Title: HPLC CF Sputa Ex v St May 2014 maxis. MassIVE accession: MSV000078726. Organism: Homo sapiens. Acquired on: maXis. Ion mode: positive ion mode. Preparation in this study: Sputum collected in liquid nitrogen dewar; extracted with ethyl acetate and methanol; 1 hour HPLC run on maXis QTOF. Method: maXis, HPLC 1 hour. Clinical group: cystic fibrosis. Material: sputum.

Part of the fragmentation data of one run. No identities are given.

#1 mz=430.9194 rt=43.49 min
  79.0641|3
  103.8675|3
  158.9631|66
  159.9636|3
  179.0554|3
  204.1290|3
  226.8594|4
  226.9513|100
  227.9535|5
  228.9563|4
  235.1244|4
  244.0837|3
  251.1328|3
  305.2022|5
  307.2574|3
  319.2046|3
  323.1373|4
  347.2424|4
  359.1954|3
  365.1097|3
  366.1325|3
  400.2720|3
  415.2569|3
  427.2267|4
  427.3130|25
  428.3190|8
  429.2870|3
  429.3338|7

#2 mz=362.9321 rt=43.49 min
  137.0589|7
  158.9642|100
  181.0806|8
  182.0853|7
  191.0682|7
  205.0789|11
  207.1411|7
  219.1042|7
  226.9537|61
  237.1165|11
  249.1275|7
  249.2207|7
  251.1225|7
  258.1609|7
  263.1221|7
  293.1708|7
  303.1567|8
  317.2180|8
  345.1988|8
  347.2263|7
  359.2148|25
  359.2571|23
  360.2292|9
  360.3590|7
  361.1729|14
  361.2283|36
  361.2715|45
  361.2985|20

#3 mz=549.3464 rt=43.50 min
  217.1124|55
  225.0716|52
  235.1296|37
  265.0659|34
  270.2794|58
  276.1638|81
  325.0916|35
  335.2233|35
  374.1875|35
  377.1935|91
  378.1947|43
  378.2296|58
  413.2690|47
  435.2369|43
  437.2204|79
  438.2197|43
  479.3284|45
  485.2834|63
  489.3133|100
  490.3176|59
  528.4451|36
  545.3820|70
  545.4183|51
  546.3629|44
  546.4467|46
  546.4835|49
  547.3915|34
  547.4275|47

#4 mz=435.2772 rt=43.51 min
  158.9626|43
  159.9752|27
  177.1210|26
  180.1106|31
  203.1472|24
  226.9505|36
  231.1412|31
  248.1232|27
  252.0601|29
  263.1302|28
  265.1500|26
  275.1590|25
  305.2147|25
  323.1533|30
  331.2267|26
  345.1999|27
  359.2331|28
  369.1520|25
  371.1672|48
  373.2507|29
  377.2306|29
  391.2453|27
  395.0894|25
  431.3674|27
  432.3291|28
  433.2458|49
  433.2766|100
  433.3041|62

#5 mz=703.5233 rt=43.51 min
  125.0012|3
  158.9635|5
  184.0742|100
  185.0802|8
  226.9527|42
  227.9548|3
  264.2772|3
  339.2850|2
  340.2887|3
  362.9260|4
  430.9134|3
  479.2572|2
  591.3829|5
  701.4221|3
  701.5800|2

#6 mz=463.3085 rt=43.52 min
  87.9893|18
  149.0596|21
  158.9638|37
  179.0688|19
  193.0858|26
  211.0945|24
  267.1094|19
  292.0791|19
  329.1461|20
  333.1867|32
  333.2158|19
  351.1770|52
  352.1879|31
  371.3024|19
  387.2011|25
  401.1997|21
  401.3012|41
  426.2399|19
  443.3537|21
  459.3070|32
  459.4367|22
  460.3279|27
  461.2072|20
  461.2714|44
  461.3170|38
  461.3493|29
  461.3747|22
  463.3025|100

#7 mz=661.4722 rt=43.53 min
  151.0775|11
  175.0314|12
  179.0710|26
  193.0800|12
  207.0690|28
  225.0759|79
  226.0774|30
  226.9544|14
  243.0858|14
  377.1872|17
  437.2165|22
  489.3192|33
  493.2776|12
  546.3826|12
  547.3821|12
  549.3417|62
  550.3400|27
  591.4991|37
  592.4936|21
  593.4988|13
  601.4445|17
  602.4586|11
  657.4814|13
  657.5959|15
  658.5012|30
  658.5626|12
  659.5073|15
  661.4625|100

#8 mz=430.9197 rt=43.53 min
  145.1216|12
  155.0741|13
  158.9649|100
  172.9934|12
  177.1008|12
  199.0952|12
  203.1077|13
  205.1958|13
  226.9504|17
  231.1383|12
  255.1317|12
  261.1412|25
  297.2845|12
  302.2141|12
  312.1425|12
  319.1662|12
  351.2061|13
  362.2735|12
  369.1943|12
  371.2348|18
  387.2917|14
  392.2137|12
  426.2645|25
  427.2298|12
  427.2766|14
  427.3117|51
  428.3185|15
  429.3246|34

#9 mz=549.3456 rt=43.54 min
  207.0702|20
  223.0928|27
  225.0786|28
  258.1486|27
  265.0643|19
  270.2769|18
  276.1630|23
  277.1539|24
  311.2957|26
  322.1611|21
  325.0824|27
  350.2454|19
  376.3965|20
  377.1948|95
  377.2417|19
  378.1975|24
  379.2024|19
  413.3273|25
  437.2115|59
  438.2233|36
  485.2826|70
  489.3248|100
  490.3148|31
  545.3705|22
  545.4152|25
  546.3781|34
  547.3475|37
  549.3411|100

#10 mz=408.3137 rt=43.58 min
  134.9971|9
  136.0755|9
  137.0816|26
  150.0931|29
  160.1774|9
  164.1083|26
  171.0956|8
  178.1230|51
  178.1556|9
  179.1239|9
  183.0590|8
  184.0723|9
  192.1367|21
  206.1575|28
  220.1486|9
  221.1726|22
  222.1831|10
  232.0534|9
  236.1607|9
  250.1207|8
  250.1796|100
  264.1843|9
  293.1521|11
  330.2165|10
  340.1765|10
  405.2130|9
  405.2994|10
  406.2340|12

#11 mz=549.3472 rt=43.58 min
  158.9644|32
  207.0664|33
  209.0506|21
  225.0764|39
  226.0757|30
  226.9555|22
  235.1316|52
  248.1403|18
  258.1550|21
  276.1626|55
  277.1873|18
  322.1640|23
  325.0895|21
  377.1908|79
  378.2396|23
  390.3042|23
  417.3665|20
  437.2191|83
  481.2647|21
  485.2888|76
  489.3231|51
  490.3297|44
  491.3186|23
  545.4011|26
  545.4112|26
  546.3855|23
  547.4572|22
  549.3445|100

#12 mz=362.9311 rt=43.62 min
  121.0781|5
  122.0383|6
  156.1440|5
  158.9647|100
  159.9712|5
  176.0493|6
  184.0773|5
  205.0802|5
  207.1012|10
  219.1026|5
  226.9528|45
  230.1612|5
  251.1659|7
  260.0221|5
  263.2222|6
  264.2781|5
  271.1817|6
  294.9406|6
  303.1984|6
  304.1755|5
  305.2724|8
  306.2007|5
  359.1533|8
  359.2143|11
  359.2602|17
  361.1666|8
  361.2340|23
  361.2714|53

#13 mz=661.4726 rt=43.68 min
  151.0725|8
  158.9651|11
  161.0581|11
  165.0908|7
  179.0722|15
  190.0638|7
  207.0658|33
  225.0765|79
  226.0837|11
  226.9601|14
  243.0865|11
  279.1591|8
  313.2841|7
  331.1839|7
  377.1970|9
  437.2171|11
  489.3232|18
  549.3420|45
  550.3489|11
  591.4993|11
  592.4998|13
  593.4991|8
  601.4362|16
  602.4425|9
  657.5558|8
  658.5095|8
  659.5027|12
  661.4648|100

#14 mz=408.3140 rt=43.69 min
  55.0525|9
  120.0818|10
  135.0011|14
  136.0750|15
  137.0829|13
  150.0888|18
  151.0978|11
  153.0503|9
  164.1052|40
  165.1104|12
  178.1219|38
  179.1228|11
  191.0062|9
  192.1368|24
  206.1523|22
  207.1552|22
  219.2221|11
  220.1679|11
  221.1746|15
  235.1398|12
  236.1644|21
  250.1793|100
  251.1290|12
  251.1804|25
  345.2656|13
  349.2079|16
  405.2321|12
  405.2470|9

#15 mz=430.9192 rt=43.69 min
  149.1349|3
  158.9645|38
  204.8798|3
  226.8476|3
  226.9520|100
  228.9545|3
  232.1522|3
  257.0314|3
  277.1309|3
  295.0090|3
  297.2536|3
  305.2220|3
  313.1551|3
  315.1710|3
  333.0210|3
  333.9651|3
  337.2325|3
  339.2182|3
  365.2544|4
  373.3114|5
  387.1979|3
  389.1404|3
  393.2552|4
  401.2794|3
  427.3134|16
  428.3243|7
  429.2428|6
  429.3321|18

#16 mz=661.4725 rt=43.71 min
  134.0751|5
  158.9678|6
  161.0587|9
  179.0706|13
  189.0579|7
  197.0840|7
  207.0656|17
  225.0780|100
  226.0814|10
  226.9533|5
  243.0879|21
  265.0732|5
  313.2833|5
  335.2267|6
  377.1905|6
  437.2144|10
  488.3098|5
  489.3155|13
  490.3259|8
  549.3450|27
  550.3445|9
  591.4922|12
  592.5103|9
  601.4481|21
  602.4456|11
  657.4805|6
  658.5193|15
  661.4640|69

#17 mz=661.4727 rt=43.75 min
  151.0716|7
  161.0585|7
  179.0735|9
  189.0506|8
  207.0651|18
  225.0770|100
  226.0766|18
  226.9515|8
  227.0831|9
  233.1138|8
  243.0909|12
  277.1753|7
  377.1971|17
  419.2010|7
  432.2219|7
  434.2477|6
  437.2133|21
  489.3178|24
  549.3400|47
  550.3409|11
  591.4962|8
  593.5157|7
  601.4449|28
  602.4435|15
  657.5856|9
  658.5096|14
  659.5064|9
  661.4639|93

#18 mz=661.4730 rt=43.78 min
  117.0742|6
  151.0910|7
  161.0580|7
  179.0710|14
  197.0808|7
  207.0647|13
  208.0702|6
  225.0766|85
  226.0757|14
  226.9543|9
  227.0781|8
  243.0880|8
  331.1925|7
  377.2005|10
  437.2141|12
  438.2023|6
  489.3153|22
  546.3711|7
  549.3359|37
  550.3350|6
  551.3410|9
  591.4922|14
  592.5029|7
  601.4418|20
  602.4501|15
  658.4971|8
  659.5143|9
  661.4647|100

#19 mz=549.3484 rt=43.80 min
  125.0432|21
  184.0728|21
  225.0750|26
  249.2049|23
  258.1465|44
  259.1623|22
  261.1567|21
  270.2805|34
  276.1595|62
  277.1622|25
  293.1640|29
  322.1612|43
  340.1671|22
  377.1908|31
  378.2252|36
  392.2444|25
  419.2124|34
  434.2424|27
  437.2121|24
  469.3947|22
  489.3179|77
  527.4456|30
  545.3971|59
  545.4417|24
  546.3793|38
  546.4529|44
  547.3756|33
  549.3402|100

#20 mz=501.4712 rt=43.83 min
  47.9556|9
  121.0577|9
  158.9652|100
  159.9641|11
  193.0894|10
  226.9528|37
  233.0649|10
  233.1590|9
  235.1264|9
  237.1133|9
  249.1172|9
  249.1865|10
  291.1725|9
  297.9979|11
  301.1780|9
  319.1760|12
  323.0384|9
  331.3177|9
  333.2874|10
  349.2512|9
  395.3110|10
  431.3518|15
  437.2432|11
  443.3557|16
  455.2482|9
  499.2261|9
  499.3619|19
  501.4670|77

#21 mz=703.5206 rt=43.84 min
  124.9979|4
  158.9628|9
  184.0741|100
  185.0766|7
  225.0751|2
  226.9520|49
  227.9577|3
  237.1066|2
  262.1604|2
  292.1475|2
  294.9421|3
  314.2820|2
  319.1831|2
  320.1465|3
  321.1604|2
  362.9304|3
  463.2976|2
  479.2810|2
  483.3867|2
  591.3825|6
  592.3932|3
  652.7248|2
  700.4675|2
  701.4377|6
  701.5363|3

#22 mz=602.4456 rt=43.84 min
  151.0751|6
  161.0611|13
  179.0705|13
  189.0551|16
  189.0797|4
  207.0657|21
  208.0750|4
  223.1461|6
  225.0772|100
  226.0803|12
  226.9558|5
  227.0785|5
  243.0869|6
  281.1380|7
  299.1494|7
  321.1283|4
  325.2105|4
  378.1943|4
  433.2555|21
  434.2575|5
  488.2944|4
  493.2740|18
  494.2769|6
  521.4055|6
  543.3813|9
  545.3810|28
  546.3898|14
  602.4383|13

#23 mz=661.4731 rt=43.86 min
  133.0662|9
  158.9663|5
  179.0726|10
  189.0540|6
  197.0818|6
  207.0656|19
  225.0771|100
  226.0827|8
  226.9557|13
  243.0880|7
  245.0951|5
  355.1979|5
  377.1927|6
  437.2147|7
  489.3163|20
  490.3227|5
  547.3807|5
  549.3403|20
  549.4126|6
  550.3452|11
  591.4973|12
  592.4911|10
  601.4424|22
  602.4496|12
  657.4186|5
  658.5054|13
  659.5038|5
  661.4658|86

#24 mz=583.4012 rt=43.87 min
  193.0854|14
  198.0869|12
  207.0677|18
  225.0766|35
  226.9519|11
  242.9291|13
  242.9403|18
  244.0627|12
  255.1418|11
  267.1620|11
  295.1838|14
  329.1252|12
  329.1814|11
  377.2489|100
  378.2483|21
  382.2839|11
  391.1639|11
  409.2701|16
  417.2817|12
  445.2248|18
  445.2751|14
  449.3164|12
  504.3721|13
  517.4055|14
  581.3636|14
  581.4584|15
  581.8770|12
  583.4013|98

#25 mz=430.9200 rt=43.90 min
  123.0449|11
  139.0357|12
  148.1194|14
  153.0506|11
  158.9650|100
  207.1033|15
  226.9477|34
  231.1448|11
  235.1311|12
  257.0860|12
  302.1801|14
  303.2353|16
  305.1657|14
  313.2225|12
  341.2469|12
  346.2978|14
  358.2171|13
  360.2824|11
  361.2694|20
  375.2449|18
  375.3178|11
  376.3205|12
  387.2057|13
  414.2933|13
  427.3322|20
  429.2509|19
  429.2966|18
  429.3166|18

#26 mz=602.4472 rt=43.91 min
  151.0774|3
  158.9669|4
  161.0598|8
  179.0714|13
  189.0546|10
  197.0834|4
  207.0671|25
  208.0711|6
  223.1469|4
  225.0770|100
  226.0830|11
  226.9526|7
  321.1321|4
  325.2127|3
  431.2527|5
  433.2568|27
  434.2619|5
  489.3157|7
  490.3146|8
  493.2779|15
  494.2852|5
  521.3861|3
  543.3814|4
  545.3817|31
  546.3889|11
  599.4703|5
  599.5326|3
  600.5262|5

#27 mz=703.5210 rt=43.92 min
  101.0160|2
  123.0416|3
  146.9872|3
  158.9639|10
  184.0738|100
  185.0787|10
  186.0804|2
  217.1245|2
  226.9544|50
  237.1082|3
  265.1024|2
  294.9379|3
  310.1719|3
  320.1474|4
  339.2847|4
  362.9282|3
  479.2676|2
  480.2640|2
  495.2705|2
  591.3891|5
  592.3933|5
  631.4342|2
  699.5647|2
  700.4504|2
  701.4377|5
  701.5497|3
  701.5854|2
  703.5121|16

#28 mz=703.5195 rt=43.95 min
  153.0502|4
  158.9630|4
  163.1547|3
  181.0806|3
  184.0741|100
  185.0772|7
  186.0766|5
  223.1076|3
  226.9044|3
  226.9510|44
  226.9950|3
  227.9529|4
  228.9516|3
  294.9380|6
  339.2863|5
  362.9267|29
  363.9276|5
  414.2965|3
  430.9138|22
  462.2966|3
  566.8855|3
  568.3427|4
  633.4489|3
  699.5497|3
  700.4687|5
  701.4332|10
  701.4933|9
  703.5099|27

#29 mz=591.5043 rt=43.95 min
  80.8689|19
  132.9879|20
  165.1827|19
  195.0644|16
  210.1472|16
  217.0049|17
  221.1197|17
  224.1125|16
  256.0630|20
  263.1675|18
  291.2515|20
  294.0022|19
  309.1670|17
  312.3206|18
  313.2645|22
  334.2885|23
  340.3616|18
  375.2399|28
  420.1939|21
  431.3825|18
  501.4601|23
  527.4127|20
  529.4473|25
  587.4362|20
  587.4951|48
  587.5431|31
  589.4322|100
  589.4855|20

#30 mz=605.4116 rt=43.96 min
  133.0635|6
  161.0611|12
  179.0711|11
  189.0559|9
  207.0657|25
  208.0664|5
  225.0771|100
  226.0794|10
  227.0853|5
  243.0839|5
  281.1416|7
  321.1350|3
  433.2567|28
  434.2582|8
  490.3152|7
  491.3190|3
  493.2742|10
  494.2810|6
  495.2945|4
  521.3952|5
  544.3842|6
  545.3793|33
  546.3832|10
  547.3808|4
  602.4351|14
  603.3829|6
  603.3912|4
  603.4472|8

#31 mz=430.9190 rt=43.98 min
  135.1174|3
  151.1351|3
  158.9645|34
  165.0805|5
  169.0564|3
  197.1361|3
  217.0576|3
  226.9135|4
  226.9521|100
  227.9543|4
  253.1474|4
  263.1852|3
  267.1288|3
  285.2382|3
  363.1407|4
  363.2840|4
  365.2052|6
  367.2805|3
  373.2818|4
  391.2849|3
  394.1180|4
  427.2423|3
  427.2867|4
  427.3260|9
  428.3067|5
  429.2552|7
  429.2696|7
  429.3276|16

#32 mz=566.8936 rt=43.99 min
  158.9646|68
  163.1167|7
  172.0792|7
  207.0571|6
  226.9524|100
  227.9549|8
  263.1916|6
  271.1182|7
  279.1490|6
  284.2920|9
  289.0997|6
  292.1708|9
  293.1526|11
  299.1566|6
  317.2004|6
  320.2177|7
  333.1950|6
  333.2049|6
  365.1745|6
  405.1883|6
  456.1183|7
  503.3532|9
  505.3042|10
  532.3686|7
  563.3860|11
  564.3791|19
  564.4369|7
  565.3808|8

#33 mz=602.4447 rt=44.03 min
  161.0594|12
  179.0728|18
  180.0764|5
  189.0570|6
  207.0669|37
  208.0746|5
  225.0769|100
  226.0791|12
  226.9527|12
  263.1308|6
  281.1376|7
  381.1520|4
  409.2583|5
  433.2590|12
  434.2637|7
  489.3175|5
  490.3131|9
  493.2738|12
  494.2856|5
  543.3806|6
  544.3817|6
  545.3807|30
  546.3873|8
  599.4539|6
  599.5265|5
  600.4340|6
  600.5422|4
  602.4388|18

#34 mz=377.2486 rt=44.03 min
  137.1430|40
  145.0954|48
  146.1127|52
  159.1216|46
  162.0647|40
  163.0839|46
  169.0929|62
  180.1349|40
  191.0092|42
  198.2351|45
  219.1076|51
  223.0990|44
  249.1050|47
  291.1865|43
  307.1709|42
  309.1290|50
  310.1787|42
  318.1046|46
  319.1963|50
  321.2076|41
  329.0924|50
  331.0834|41
  350.1710|40
  360.2709|40
  373.2199|46
  374.2206|40
  375.2496|100
  375.2983|42

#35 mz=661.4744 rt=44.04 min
  161.0608|12
  179.0713|11
  189.0567|7
  197.0794|4
  207.0669|39
  208.0694|6
  225.0767|100
  226.0822|20
  226.9502|10
  227.0828|4
  243.0864|14
  377.1917|11
  434.2633|4
  437.2127|6
  477.3212|4
  489.3209|22
  490.3159|6
  495.2591|4
  546.3771|5
  549.3384|22
  550.3483|4
  591.4973|4
  592.4984|7
  601.4421|18
  602.4542|7
  658.5036|7
  659.5054|6
  661.4648|69

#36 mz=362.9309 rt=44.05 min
  126.0618|5
  158.9643|100
  160.9672|8
  175.1501|5
  180.9927|8
  193.0857|7
  195.0974|8
  226.9516|28
  237.1102|5
  242.0971|7
  249.1083|6
  259.1593|5
  263.1277|6
  287.1464|6
  303.2058|6
  305.2096|8
  345.1945|6
  352.7736|5
  359.1860|7
  359.2206|9
  359.2535|10
  359.2971|8
  360.2648|8
  360.3549|7
  361.1122|6
  361.1663|10
  361.2302|32
  361.2682|55

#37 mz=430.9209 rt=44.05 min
  77.0056|10
  133.0364|11
  149.0477|10
  158.9654|100
  159.9706|11
  167.0257|10
  179.0026|12
  191.1825|12
  193.0787|12
  226.9534|53
  238.9793|12
  252.1649|10
  265.1830|11
  279.0699|11
  293.1341|10
  295.1154|11
  309.1187|11
  309.1677|12
  315.1857|10
  347.1679|10
  366.1981|10
  371.3338|10
  375.2331|11
  387.2214|10
  389.2313|11
  389.3137|10
  415.3301|10
  427.3214|18

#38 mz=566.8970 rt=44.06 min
  49.0288|4
  68.0270|5
  123.0466|4
  158.9647|49
  187.8484|4
  193.0806|5
  195.0648|5
  209.2119|4
  226.9522|100
  227.9524|4
  228.9573|9
  236.1323|4
  289.0766|4
  378.2318|4
  389.2588|6
  391.3242|4
  470.2580|4
  499.2968|4
  501.4648|5
  503.3581|5
  531.2463|5
  562.4765|6
  563.3856|17
  563.4730|5
  564.3812|7
  564.4324|5
  565.3382|5
  565.3842|6

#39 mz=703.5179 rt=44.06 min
  125.0000|3
  158.9630|12
  184.0749|100
  185.0773|7
  186.0757|3
  192.1101|2
  226.9533|70
  227.9564|3
  274.1501|2
  294.9537|3
  302.1412|2
  320.1474|8
  337.1601|3
  339.2883|2
  362.9288|5
  430.9185|3
  479.2666|3
  591.3918|9
  592.3881|4
  640.4531|3
  641.4467|3
  700.4809|6
  701.4451|5
  701.4546|4
  701.4861|4
  701.5456|3
  701.5526|2
  703.5118|21

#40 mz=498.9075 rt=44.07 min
  57.9067|5
  126.9519|4
  128.1556|4
  137.0616|4
  149.1327|7
  156.9570|5
  158.9656|100
  159.9651|6
  172.1180|6
  205.1250|4
  219.1342|4
  226.9524|47
  237.1661|5
  251.1303|6
  259.1625|4
  267.1131|4
  333.1232|4
  351.1666|4
  353.2331|4
  367.9391|4
  371.2173|5
  378.2396|4
  380.9941|4
  387.1862|4
  433.3250|4
  496.3210|7
  497.1902|5
  497.2625|5

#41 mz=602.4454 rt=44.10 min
  158.9685|6
  161.0633|9
  179.0026|5
  179.0722|18
  189.0533|7
  197.0787|7
  207.0656|27
  208.0696|6
  225.0772|100
  226.0794|13
  226.9534|8
  227.0814|5
  243.0899|10
  281.1421|5
  409.2727|7
  433.2555|27
  434.2648|5
  488.2878|6
  488.3194|5
  489.3218|6
  490.3160|14
  491.3124|5
  493.2766|16
  521.3886|5
  545.3854|22
  546.3770|12
  599.5034|6
  602.4401|19

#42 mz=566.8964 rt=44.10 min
  123.0394|4
  157.1039|4
  158.9650|64
  159.9706|7
  163.1145|4
  175.1133|4
  219.1106|4
  226.9529|100
  227.9546|14
  227.9785|4
  228.9563|5
  284.2892|5
  290.1899|5
  329.2802|4
  337.2221|4
  341.1004|4
  372.0889|4
  374.9172|4
  378.2430|4
  427.3248|5
  428.3327|4
  479.2738|4
  489.3558|4
  499.1961|4
  562.3696|5
  563.3779|11
  564.3843|7
  565.3810|5

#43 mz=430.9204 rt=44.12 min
  108.8548|8
  127.1223|11
  128.0769|8
  133.1098|8
  140.0835|8
  158.9672|100
  181.0838|10
  193.1010|7
  204.0927|8
  226.9497|25
  228.9599|8
  229.0203|7
  239.1271|8
  251.1242|7
  304.1954|8
  315.2036|10
  317.2190|9
  345.1408|8
  363.2629|7
  369.3863|10
  374.2749|9
  375.3506|9
  376.2274|7
  408.2209|10
  427.3101|11
  428.3183|8
  429.2473|11
  429.3255|15

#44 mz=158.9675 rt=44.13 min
  112.0622|45
  115.0417|51
  117.0574|29
  119.9688|33
  127.0304|42
  135.0847|41
  138.0902|25
  139.0669|100
  146.0884|35
  156.0889|41

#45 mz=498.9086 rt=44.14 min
  120.8481|7
  158.9657|100
  172.1131|10
  188.1076|7
  209.0798|10
  212.2283|7
  222.1173|6
  226.9527|58
  229.1119|6
  231.1057|7
  235.1302|10
  237.1113|11
  254.2471|6
  353.1050|8
  415.3547|11
  427.3186|8
  429.2637|9
  439.2704|9
  443.3572|8
  457.2747|7
  463.2861|6
  469.3317|6
  485.3988|9
  495.2746|10
  495.3474|7
  496.2925|6
  497.3512|9
  497.4048|8

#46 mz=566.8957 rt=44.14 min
  74.9794|5
  102.8571|5
  119.8817|5
  149.0915|5
  152.1320|5
  158.9655|72
  159.9682|5
  162.0447|6
  171.0821|6
  177.0898|5
  191.0984|6
  207.1006|5
  223.0920|5
  226.9518|100
  240.1277|5
  251.0896|5
  312.8639|5
  341.3061|5
  367.1388|5
  389.2551|5
  408.3634|7
  427.3239|6
  431.3530|5
  473.3551|6
  563.3814|18
  563.4838|6
  564.3768|10
  564.4400|5

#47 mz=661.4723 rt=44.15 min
  133.0672|6
  161.0603|8
  179.0716|8
  189.0561|5
  197.0853|4
  207.0662|22
  208.0712|4
  225.0780|100
  226.0820|12
  226.9501|4
  243.0880|15
  244.0947|3
  313.2797|4
  377.1961|10
  434.2532|4
  437.2142|4
  489.3181|23
  490.3245|9
  549.3392|24
  550.3422|7
  591.4973|10
  592.4918|5
  593.5060|3
  601.4452|25
  602.4513|16
  658.5009|8
  659.5057|6
  661.4655|60

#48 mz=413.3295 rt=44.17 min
  136.8591|5
  159.0590|5
  165.0886|4
  197.0946|5
  201.1265|4
  205.9917|4
  213.0749|5
  221.1134|4
  231.0934|4
  235.0946|4
  265.1053|4
  269.1383|4
  289.0936|5
  297.1313|4
  303.1730|4
  331.2026|4
  333.2032|5
  341.2214|5
  343.1709|4
  365.2019|5
  368.1642|4
  371.1768|4
  371.2474|6
  372.3077|5
  385.2715|4
  387.1902|4
  411.2555|7
  413.3240|100

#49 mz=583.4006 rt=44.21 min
  80.1000|15
  130.1588|14
  157.1061|13
  174.9402|14
  195.1033|14
  207.0600|17
  225.0809|38
  226.9530|39
  285.1374|14
  301.1331|25
  303.1516|15
  321.2322|14
  324.2086|14
  377.3537|14
  383.6603|15
  417.3727|14
  439.3858|14
  453.2944|14
  499.4928|19
  500.3330|13
  517.4764|14
  519.1695|14
  519.3632|16
  530.7778|14
  579.3798|28
  581.2830|14
  581.3813|21
  583.3942|100

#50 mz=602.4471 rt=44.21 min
  133.0666|8
  158.9620|7
  179.0734|19
  181.0084|5
  190.0565|6
  207.0671|44
  208.0652|7
  225.0756|100
  226.0806|6
  226.9520|16
  277.1824|5
  281.1385|12
  299.1475|8
  381.1573|10
  409.2720|6
  433.2497|19
  434.2594|6
  489.3133|6
  490.3199|12
  493.2798|23
  543.4351|7
  545.3805|24
  546.3800|7
  547.3875|5
  599.4311|5
  599.4810|6
  599.5348|7
  600.4753|6

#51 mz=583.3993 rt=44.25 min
  135.0042|40
  158.9581|66
  165.1214|43
  173.0979|42
  197.0522|52
  209.1913|43
  225.0913|66
  226.9511|100
  243.9440|44
  261.1086|46
  263.1625|77
  265.1419|43
  268.1794|42
  284.1846|56
  301.2227|42
  323.1098|45
  325.1395|44
  333.2023|45
  337.2104|46
  375.2668|53
  381.0048|42
  443.3131|58
  447.3069|43
  512.8819|41
  518.3568|42
  570.8673|48
  579.4166|70
  581.4829|59
